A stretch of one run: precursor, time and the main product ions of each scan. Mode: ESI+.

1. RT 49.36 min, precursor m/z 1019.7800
983.9016 | 100
1001.7607 | 94
986.5036 | 86
959.6793 | 68
388.3340 | 62
907.8271 | 49
1002.8371 | 47
966.8770 | 44
956.5494 | 41
992.5261 | 40
976.5833 | 37
900.5096 | 35
798.4949 | 34
641.9954 | 33

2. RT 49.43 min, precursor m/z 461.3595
289.0753 | 100
303.1067 | 87
141.0467 | 74
155.0586 | 68
99.0459 | 41
307.1682 | 35
85.0622 | 34
321.1765 | 32
148.9520 | 12
113.0382 | 10
443.4240 | 5
83.0416 | 5

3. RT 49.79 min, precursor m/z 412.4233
394.3967 | 100
301.2183 | 31
395.3083 | 20
412.4184 | 19
300.3147 | 8
352.3446 | 7
217.0224 | 7
218.0504 | 6
354.3758 | 4
377.4010 | 4
353.2955 | 4
370.2644 | 3
356.3475 | 3

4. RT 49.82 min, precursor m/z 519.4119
501.4628 | 100
461.3683 | 20
502.4341 | 18
483.4908 | 16
459.3676 | 15
487.5598 | 7
477.3684 | 6
281.1561 | 5
253.1649 | 5
347.2914 | 5
489.7038 | 4
425.3729 | 4
249.1902 | 4
357.3786 | 4

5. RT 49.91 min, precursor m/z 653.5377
635.5237 | 100
342.3263 | 79
597.2968 | 61
343.2889 | 57
341.2619 | 49
636.5187 | 40
371.1411 | 35
265.1880 | 28
159.0949 | 25
185.0809 | 24
171.0770 | 22
595.5782 | 21
369.2874 | 19
368.2974 | 18

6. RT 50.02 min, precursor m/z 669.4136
499.2383 | 100
500.2412 | 38
555.3008 | 20
443.1764 | 12
556.3022 | 8
250.2514 | 7
251.2572 | 5
444.1775 | 5

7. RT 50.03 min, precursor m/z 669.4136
611.4713 | 100
651.7472 | 28
651.0419 | 25
489.5004 | 10
610.4735 | 9
652.5117 | 9
609.3272 | 8
488.5644 | 8
295.3354 | 7
625.5090 | 5
250.2663 | 4
311.2846 | 4
593.0135 | 3
539.3375 | 3

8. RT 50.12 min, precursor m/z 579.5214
266.2415 | 100
265.2592 | 92
239.2270 | 51
240.2134 | 44
322.3089 | 42
321.3115 | 33
504.5820 | 30
248.2368 | 23
247.2450 | 20
323.3226 | 15
267.2286 | 15
135.0527 | 11
151.0830 | 10
149.0610 | 9

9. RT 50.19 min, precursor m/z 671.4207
612.6002 | 100
653.6296 | 94
613.5973 | 88
654.6132 | 36
652.6856 | 24
595.5485 | 19
611.4338 | 18
490.5673 | 15
385.2727 | 13
614.6721 | 13
635.5759 | 12
551.5555 | 10
629.5319 | 9
575.4946 | 8

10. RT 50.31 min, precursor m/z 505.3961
487.4879 | 100
488.4586 | 19
447.2447 | 12
469.4372 | 11
459.4971 | 8
445.4796 | 8
449.1682 | 6
349.2040 | 4
432.5154 | 4
497.3223 | 3
477.5318 | 3
415.3131 | 3
461.4529 | 3

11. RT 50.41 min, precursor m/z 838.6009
653.6509 | 100
652.6542 | 17
625.6074 | 12
651.6434 | 9
627.6017 | 9
780.7581 | 4
820.7505 | 3

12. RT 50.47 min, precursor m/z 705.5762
184.0728 | 100
185.0764 | 27
186.0771 | 11
124.9995 | 3

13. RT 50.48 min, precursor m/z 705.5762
184.0638 | 100
184.9563 | 26
686.6649 | 12
687.6604 | 7
185.9679 | 6

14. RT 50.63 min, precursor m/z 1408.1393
704.6978 | 100
703.7832 | 83
887.7550 | 75
886.8136 | 49
705.6655 | 22
888.7048 | 22
718.7249 | 4
717.7146 | 3

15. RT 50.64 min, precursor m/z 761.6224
183.9878 | 100
576.6425 | 13
703.5917 | 12
702.5896 | 11
185.0205 | 10
577.5903 | 5
663.6766 | 5

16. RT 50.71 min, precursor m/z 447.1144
343.0146 | 100
361.0252 | 44
149.0229 | 18
341.0169 | 17
342.0172 | 15
149.0443 | 14
431.0851 | 13
147.0652 | 9
360.0280 | 7
359.0288 | 7
151.0416 | 6
326.9853 | 3
225.0575 | 3
149.0613 | 3

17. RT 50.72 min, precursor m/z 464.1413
343.0144 | 100
361.0249 | 50
431.0858 | 26
149.0445 | 19
341.0153 | 16
342.0173 | 13
147.0651 | 11
359.0301 | 11
151.0417 | 8
326.9826 | 6
360.0264 | 6
262.8630 | 3
112.8515 | 3
184.9541 | 3

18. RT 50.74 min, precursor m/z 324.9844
307.2478 | 100
265.1873 | 41
271.2807 | 40
306.2343 | 32
289.2666 | 19
249.0992 | 9
221.1110 | 9
211.2043 | 8
267.2438 | 8
279.1385 | 8
308.2558 | 7
213.1224 | 6
139.0424 | 5
225.2350 | 5

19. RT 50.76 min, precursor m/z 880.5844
556.5072 | 100
793.6187 | 60
821.5508 | 57
718.5784 | 31
794.5156 | 24
862.7484 | 23
863.8939 | 20
184.0275 | 17
820.8020 | 16
822.5326 | 13
599.4946 | 13
726.3899 | 11
621.5527 | 9
311.2775 | 9

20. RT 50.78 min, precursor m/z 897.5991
703.7079 | 100
879.7432 | 53
637.6401 | 29
712.6688 | 23
811.4783 | 20
837.9745 | 15
853.6203 | 14
861.9399 | 13
770.6747 | 13
713.5192 | 12
855.8370 | 10
839.8137 | 9
714.6280 | 9
881.0846 | 8

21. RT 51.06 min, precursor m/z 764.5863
184.0728 | 100
579.5234 | 12
666.4575 | 10
623.5008 | 8
185.0771 | 3

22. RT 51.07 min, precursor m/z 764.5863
706.6257 | 100
579.6095 | 65
623.5861 | 26
578.6583 | 11
577.6220 | 11
184.0004 | 10
666.6058 | 10

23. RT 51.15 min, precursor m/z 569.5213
551.4613 | 100
552.5432 | 47
511.6007 | 38
560.9971 | 10
430.0794 | 9
510.6053 | 9
465.6646 | 8
533.6066 | 8
509.7351 | 8
525.6443 | 7
425.4775 | 7
429.2617 | 7
479.4592 | 7
451.4372 | 7

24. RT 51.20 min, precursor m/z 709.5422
184.0730 | 100
185.0766 | 36
186.0774 | 27
187.0807 | 3

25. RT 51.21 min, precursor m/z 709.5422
183.9702 | 100
184.9657 | 38
185.9655 | 23

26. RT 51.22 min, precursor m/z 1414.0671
184.0728 | 100
124.9995 | 12
185.0764 | 12
98.9837 | 4

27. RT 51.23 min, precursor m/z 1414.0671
706.7865 | 100
707.6177 | 94
708.5308 | 22
721.6318 | 15
720.6687 | 13
890.6552 | 6
889.6659 | 5
1354.0323 | 4
722.5977 | 4

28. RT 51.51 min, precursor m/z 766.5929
184.0728 | 100
583.4678 | 48
146.9815 | 33
707.4588 | 26
668.4578 | 20
625.5089 | 18
561.4846 | 16
185.0766 | 11
186.0773 | 4
338.2746 | 3

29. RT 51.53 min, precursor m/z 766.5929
707.5367 | 100
625.5695 | 63
708.6074 | 45
668.4872 | 19
583.4978 | 17
183.9530 | 13
749.6097 | 5
748.6924 | 5
624.6451 | 5
623.6771 | 4

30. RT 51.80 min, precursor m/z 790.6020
732.5421 | 100
605.5905 | 45
649.5438 | 32
183.9433 | 15
604.5965 | 7
603.5858 | 5
692.5587 | 5

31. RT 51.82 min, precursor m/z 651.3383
634.2358 | 100
295.2670 | 97
322.0161 | 48
277.2815 | 12
341.4046 | 7
632.6682 | 6

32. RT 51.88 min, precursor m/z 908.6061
649.5371 | 100
283.0259 | 27
629.6066 | 17
890.6815 | 13
722.5060 | 9
548.3481 | 8
547.3694 | 8
584.5646 | 7
627.6032 | 7
891.7721 | 5
850.5721 | 4
450.5116 | 4
630.7407 | 4
667.5071 | 4

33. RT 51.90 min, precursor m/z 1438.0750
732.5712 | 100
706.5878 | 94
746.5914 | 14
720.5824 | 14
915.6608 | 6
889.5942 | 6
733.5385 | 5
1378.9773 | 5
707.5785 | 4

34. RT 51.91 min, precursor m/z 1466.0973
733.6851 | 100
734.5349 | 64
732.8445 | 59
747.6678 | 14
748.6367 | 9
746.6828 | 8
735.5452 | 6
916.7068 | 6
1407.0963 | 5
917.7214 | 4

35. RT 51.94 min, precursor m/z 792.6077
734.5854 | 100
733.5701 | 51
607.6018 | 11
183.9641 | 11
651.5742 | 10
609.4923 | 6
774.6721 | 5

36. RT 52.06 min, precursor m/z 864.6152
806.6238 | 100
540.6116 | 76
653.7273 | 36
679.6380 | 35
846.8211 | 9
522.6687 | 7
702.8444 | 5
763.5551 | 5

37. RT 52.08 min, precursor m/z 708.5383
184.0727 | 100
185.0764 | 27
186.0770 | 11
708.5403 | 4

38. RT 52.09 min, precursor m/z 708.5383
183.9487 | 100
184.9745 | 31
185.9757 | 13

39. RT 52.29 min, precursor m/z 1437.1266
732.6144 | 100
915.6316 | 92
705.6335 | 60
916.6121 | 10
706.5933 | 10
746.6349 | 10
733.5822 | 9
719.6954 | 4

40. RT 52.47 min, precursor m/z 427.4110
111.0256 | 100
335.3927 | 87
97.0448 | 85
125.0258 | 70
409.3964 | 69
139.0160 | 62
353.3873 | 57
269.2368 | 54
153.0610 | 48
181.1171 | 34
195.1725 | 33
223.2840 | 28
209.2048 | 28
237.1873 | 26

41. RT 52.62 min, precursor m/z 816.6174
631.5833 | 100
757.4520 | 41
758.5791 | 25
183.9709 | 17
630.6270 | 15
718.5817 | 14
629.6082 | 13
633.5021 | 6
799.7704 | 5
798.7758 | 5
675.2496 | 4

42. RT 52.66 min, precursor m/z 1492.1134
759.6278 | 100
733.6156 | 91
732.6042 | 62
760.6055 | 62
758.6377 | 61
734.5961 | 50
747.6259 | 14
773.6279 | 13
1433.0370 | 10
774.6272 | 9
746.6083 | 9
772.6343 | 8
748.6205 | 7
942.6808 | 6

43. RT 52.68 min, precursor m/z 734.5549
184.0132 | 100
185.0082 | 27
186.0070 | 11

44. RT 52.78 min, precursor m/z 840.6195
655.5760 | 100
782.5905 | 42
653.5961 | 12
654.5938 | 11
629.6341 | 6

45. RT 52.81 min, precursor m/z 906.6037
846.6163 | 100
526.4067 | 40
847.5217 | 27
650.3373 | 27
308.0763 | 15
888.7108 | 12
478.4193 | 11
845.6982 | 10
527.3837 | 9
649.7130 | 8
889.6371 | 7
590.4018 | 6
651.4095 | 5
429.1152 | 4

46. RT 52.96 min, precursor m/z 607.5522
266.2190 | 100
265.2095 | 96
267.2018 | 49
268.2090 | 35
322.2524 | 29
532.5701 | 26
321.2548 | 20
247.2045 | 20
248.2106 | 18
533.5826 | 13
249.1767 | 12
134.9708 | 10
137.0092 | 8
151.0299 | 7

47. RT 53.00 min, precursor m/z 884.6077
824.5369 | 100
502.5093 | 23
628.5364 | 21
866.7167 | 19
478.5223 | 18
825.6655 | 15
184.0649 | 14
627.8730 | 14
797.7007 | 11
605.6693 | 9
599.7821 | 8
868.0320 | 7
849.9460 | 6
479.5037 | 6

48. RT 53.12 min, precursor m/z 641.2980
624.3467 | 100
267.2677 | 94
340.0594 | 38
623.5924 | 25
249.2935 | 7
622.3898 | 3

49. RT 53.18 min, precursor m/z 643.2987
626.2004 | 100
267.2318 | 44
269.2906 | 14
268.2811 | 13
342.0075 | 10
624.9904 | 10
341.1255 | 8
340.1101 | 5
623.4749 | 3

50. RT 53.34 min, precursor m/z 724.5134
365.2540 | 100
364.2618 | 77
366.2408 | 46
706.5335 | 37
360.2422 | 32
359.2475 | 20
361.2382 | 19
705.5417 | 16
183.9740 | 9
599.5231 | 6
185.9818 | 4
184.9962 | 4
267.2529 | 4
600.5288 | 3

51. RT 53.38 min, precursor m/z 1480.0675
759.6532 | 100
721.6431 | 79
760.6301 | 63
758.6583 | 51
720.6072 | 50
722.6375 | 41
773.6544 | 16
735.6267 | 12
774.7045 | 10
1420.9740 | 10
772.6613 | 9
736.6373 | 6
942.7222 | 6
734.6096 | 3

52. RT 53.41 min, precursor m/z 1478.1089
758.6202 | 100
720.5996 | 91
772.6702 | 15
734.6124 | 13
1419.0464 | 6
941.6547 | 5
903.7483 | 4

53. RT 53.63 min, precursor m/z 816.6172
184.0726 | 100
605.5490 | 20
718.4833 | 11
631.5582 | 6
633.5071 | 4
757.5075 | 4

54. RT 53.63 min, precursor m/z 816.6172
631.6661 | 100
605.6722 | 94
757.6164 | 30
718.6699 | 21
758.7188 | 17
630.7524 | 15
184.0065 | 15
603.6729 | 13
675.6030 | 12
629.7656 | 9
816.6222 | 9
617.6336 | 8
799.7047 | 6
798.6685 | 6

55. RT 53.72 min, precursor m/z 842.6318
657.6634 | 100
183.9994 | 73
784.6974 | 41
656.6714 | 21
783.6207 | 20
655.6694 | 12
629.6973 | 11
782.6599 | 7
824.8323 | 6
341.3911 | 4
631.7162 | 4
755.6952 | 4
560.4329 | 3
628.7170 | 3

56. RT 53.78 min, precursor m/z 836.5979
651.6426 | 100
184.0326 | 44
185.0355 | 11
186.0177 | 4
749.6207 | 3

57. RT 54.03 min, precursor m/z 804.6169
184.0727 | 100
605.5485 | 49
621.4832 | 47
146.9814 | 21
649.5182 | 8
745.4761 | 7
599.5016 | 7
95.0849 | 5
265.2513 | 5
102.0545 | 4
109.1008 | 3
313.2725 | 3
124.9992 | 3

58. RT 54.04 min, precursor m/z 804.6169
746.6546 | 100
605.6223 | 73
745.5888 | 36
649.5822 | 17
621.6558 | 6
744.5394 | 5
761.4948 | 4
184.0044 | 3

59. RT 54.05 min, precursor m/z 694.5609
184.0728 | 100
185.0764 | 27
186.0771 | 11

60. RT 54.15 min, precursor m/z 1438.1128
692.6520 | 100
746.6523 | 82
760.6763 | 18
929.6696 | 13
706.6938 | 12
691.8247 | 8
747.6630 | 7
1379.1616 | 6
690.6561 | 4
875.7179 | 3

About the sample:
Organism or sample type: Homo sapiens
Instrument: LTQ Orbitrap Velos
Study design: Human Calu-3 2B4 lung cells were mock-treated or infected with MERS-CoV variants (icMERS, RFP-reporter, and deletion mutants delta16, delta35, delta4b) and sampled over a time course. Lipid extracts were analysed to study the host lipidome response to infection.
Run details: method: lipidomics, positive mode; material: Calu-3 2B4 cells; treatment: MERS-CoV expressing RFP infection; time: 3 hours
Project: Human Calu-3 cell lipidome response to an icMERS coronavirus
